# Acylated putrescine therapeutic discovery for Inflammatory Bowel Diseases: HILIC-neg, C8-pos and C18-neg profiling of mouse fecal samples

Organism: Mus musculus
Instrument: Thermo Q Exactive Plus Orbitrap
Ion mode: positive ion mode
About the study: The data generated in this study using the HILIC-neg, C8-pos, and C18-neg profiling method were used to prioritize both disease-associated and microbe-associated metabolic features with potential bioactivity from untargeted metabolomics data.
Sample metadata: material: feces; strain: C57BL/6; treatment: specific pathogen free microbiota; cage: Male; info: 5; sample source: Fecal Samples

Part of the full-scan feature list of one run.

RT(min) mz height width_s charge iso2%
8.74 558.510 5.8e5 10 - -
8.74 629.225 5.8e5 8 - -
8.74 792.599 5.2e5 4 - -
8.74 910.335 4.2e5 7 3 -
8.74 895.994 3.7e5 8 - -
8.74 609.528 1.6e6 4 - -
8.74 585.464 4.9e5 4 1 -
8.74 707.522 3.5e5 5 - -
8.75 676.755 5.5e5 8 - -
8.75 553.439 1.5e6 4 1 -
8.75 687.761 4.8e5 7 - -
8.75 629.453 4.3e5 4 1 -
8.76 552.432 2.1e6 4 - -
8.76 628.723 1.3e6 9 - -
8.76 610.532 4.2e5 3 - -
8.76 551.425 1.1e6 5 - -
8.76 831.952 7.8e5 8 3 -
8.76 622.541 7.4e5 4 - -
8.76 637.459 5.1e5 4 1 -
8.76 627.535 4.7e5 4 1 -
8.76 725.547 3.5e5 6 - -
8.77 628.974 1.1e6 8 - -
8.77 628.473 9.0e5 8 - -
8.77 832.620 8.8e5 8 - -
8.77 676.002 6.5e5 8 2 -
8.78 676.253 1.1e6 7 - -
8.78 618.218 7.6e5 9 - -
8.78 895.659 4.9e5 9 - -
8.78 832.955 4.5e5 10 - -
8.79 601.478 4.3e5 4 1 -
8.79 712.524 3.5e5 6 2 -
8.80 718.583 1.7e6 6 1 10
8.80 817.276 1.3e6 9 - -
8.80 665.497 8.9e5 9 - -
8.80 709.538 8.5e5 4 - -
8.80 537.488 8.2e5 8 1 -
8.80 596.523 5.2e5 5 1 -
8.80 724.034 3.6e5 7 - -
8.80 617.717 2.1e6 9 1 -
8.80 880.650 4.8e5 7 3 -
8.80 712.776 4.5e5 7 - -
8.80 723.783 4.2e5 7 - -
8.80 579.535 3.7e5 4 - -
8.81 617.967 1.4e6 9 - -
8.81 263.237 4.0e5 6 - -
8.81 702.624 1.2e6 4 1 13
8.81 665.246 1.1e6 9 2 -
8.81 653.990 8.4e5 8 2 -
8.81 664.996 7.8e5 8 - -
8.81 665.533 7.6e5 5 1 -
8.81 742.575 6.0e5 4 1 -
8.81 710.541 4.5e5 3 1 -
8.81 618.470 4.2e5 6 - -
8.82 476.446 1.2e6 3 1 -
8.82 690.615 8.2e5 5 - -
8.82 314.277 8.0e5 6 - -
8.82 810.601 6.7e5 6 - -
8.82 817.611 2.0e6 8 - -
8.82 817.945 1.4e6 8 - -
8.82 818.279 7.9e5 7 - -
8.82 582.546 7.1e5 4 1 -
8.82 718.538 6.5e5 4 - -
8.82 559.470 4.4e5 4 1 -
8.82 281.247 4.2e5 6 - -
8.82 332.287 4.1e5 8 - -
8.82 617.466 1.5e6 8 - -
8.82 654.240 1.5e6 7 2 -
8.82 865.974 5.7e5 5 3 -
8.83 881.319 4.9e5 6 - -
8.83 811.605 4.3e5 5 - -
8.83 724.527 7.5e5 2 1 -
8.83 702.021 5.9e5 6 - -
8.84 701.769 8.2e5 7 - -
8.84 691.015 7.5e5 6 - -
8.84 756.598 6.4e5 4 - -
8.84 866.643 5.8e5 7 - -
8.84 692.404 4.7e5 4 2 -
8.85 599.503 1.9e6 4 1 -
8.85 761.556 6.6e5 4 1 -
8.85 691.265 5.1e5 6 - -
8.85 565.224 4.5e5 1 - -
8.85 852.302 3.9e5 4 - -
8.85 866.978 3.6e5 6 - -
8.86 566.551 1.1e6 4 1 -
8.86 851.968 7.8e5 7 - -
8.86 675.567 1.6e6 4 1 13
8.86 628.589 7.6e5 3 1 -
8.86 851.299 6.5e5 8 - -
8.86 678.546 5.7e5 4 1 -
8.86 680.258 4.0e5 7 - -
8.86 701.517 3.9e5 7 - -
8.86 692.561 3.6e5 4 - -
8.86 757.603 3.5e5 4 - -
8.86 643.484 1.1e6 4 - -
8.86 642.982 7.9e5 7 - -
8.86 679.506 6.2e5 8 - -
8.87 591.440 5.5e5 6 1 -
8.87 514.519 5.1e5 2 - -
8.87 915.342 3.6e5 5 - -
8.87 707.482 3.6e5 2 1 -
